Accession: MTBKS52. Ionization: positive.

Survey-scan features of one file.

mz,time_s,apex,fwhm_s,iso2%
704.697,1012,4.6e1,7,-
546.496,1012,4.4e1,6,-
391.280,1012,3.4e1,2,-
146.984,1012,2.9e1,6,-
718.710,1012,2.7e1,4,-
531.365,1012,2.0e1,4,-
197.969,1012,1.3e1,7,-
662.654,1012,6.7e1,10,-
526.527,1012,6.0e1,15,-
635.620,1012,5.2e1,10,-
577.544,1012,4.9e1,4,-
600.539,1012,4.6e1,4,-
514.535,1012,2.4e1,5,-
513.519,1012,2.1e1,3,-
357.264,1012,1.6e1,6,-
313.236,1012,1.4e1,4,-
870.769,1012,1.2e1,7,-
567.877,1012,9.1e0,3,-
554.553,1013,6.8e1,4,-
621.606,1013,6.3e1,12,-
670.616,1013,4.6e1,10,-
835.645,1013,2.0e1,8,-
575.410,1013,2.0e1,6,-
450.383,1013,1.4e1,6,-
628.567,1013,5.6e1,11,-
553.554,1013,4.6e1,4,-
589.542,1013,4.2e1,5,-
611.628,1013,3.0e1,5,-
675.660,1013,3.0e1,4,-
492.444,1013,2.3e1,5,-
454.436,1013,1.7e1,6,-
695.725,1013,1.3e1,5,-
752.686,1013,1.3e1,6,-
532.474,1014,4.1e1,6,-
559.507,1014,3.2e1,6,-
530.840,1014,1.5e1,4,-
644.605,1014,6.5e1,10,-
549.516,1014,4.6e1,4,-
543.111,1014,3.5e1,6,-
728.707,1014,3.4e1,9,-
673.639,1014,3.3e1,7,-
667.714,1014,2.1e1,5,-
752.711,1014,2.0e1,5,-
609.597,1015,5.1e1,8,-
551.523,1015,4.5e1,5,-
494.459,1015,4.3e1,3,-
496.482,1015,3.7e1,10,-
527.529,1015,2.6e1,7,-
838.823,1015,2.6e1,6,-
506.470,1015,2.5e1,8,-
484.486,1015,2.3e1,6,-
466.420,1015,2.3e1,6,-
560.511,1015,5.8e1,9,-
362.922,1015,5.4e1,9,-
603.551,1015,4.7e1,7,-
542.107,1015,4.5e1,3,-
539.521,1015,4.4e1,5,-
533.475,1015,2.9e1,10,-
487.350,1015,2.3e1,4,-
667.689,1015,2.2e1,6,-
713.666,1015,1.9e1,5,-
571.587,1015,1.6e1,5,-
182.186,1015,1.1e1,4,-
588.535,1016,5.9e1,6,-
651.629,1016,4.2e1,3,-
645.613,1016,3.7e1,4,-
549.506,1016,3.1e1,3,-
742.730,1016,2.2e1,3,-
673.877,1016,1.9e1,5,-
170.091,1016,1.3e1,5,-
616.563,1016,6.4e1,7,-
581.582,1016,4.9e1,4,-
656.599,1016,4.4e1,5,-
575.523,1016,4.2e1,5,-
659.609,1016,4.2e1,6,-
657.603,1016,3.1e1,5,-
671.604,1016,3.1e1,3,-
492.455,1016,2.4e1,8,-
773.774,1016,2.2e1,4,-
355.279,1016,2.1e1,3,-
727.689,1016,1.5e1,6,-
593.572,1017,6.4e1,7,-
512.513,1017,5.0e1,6,-
510.499,1017,4.7e1,6,-
643.584,1017,3.2e1,4,-
521.480,1017,3.0e1,2,-
401.937,1017,2.2e1,4,-
795.582,1017,1.9e1,6,-
529.433,1017,1.9e1,5,-
607.590,1017,6.0e1,4,-
605.572,1017,5.7e1,7,-
690.667,1017,5.3e1,9,-
634.868,1017,5.0e1,13,-
600.534,1017,4.9e1,6,-
670.627,1017,3.8e1,4,-
702.863,1017,2.9e1,4,-
625.637,1017,2.4e1,3,-
663.444,1017,2.2e1,4,-
579.548,1018,5.2e1,3,-
647.621,1018,4.4e1,10,-
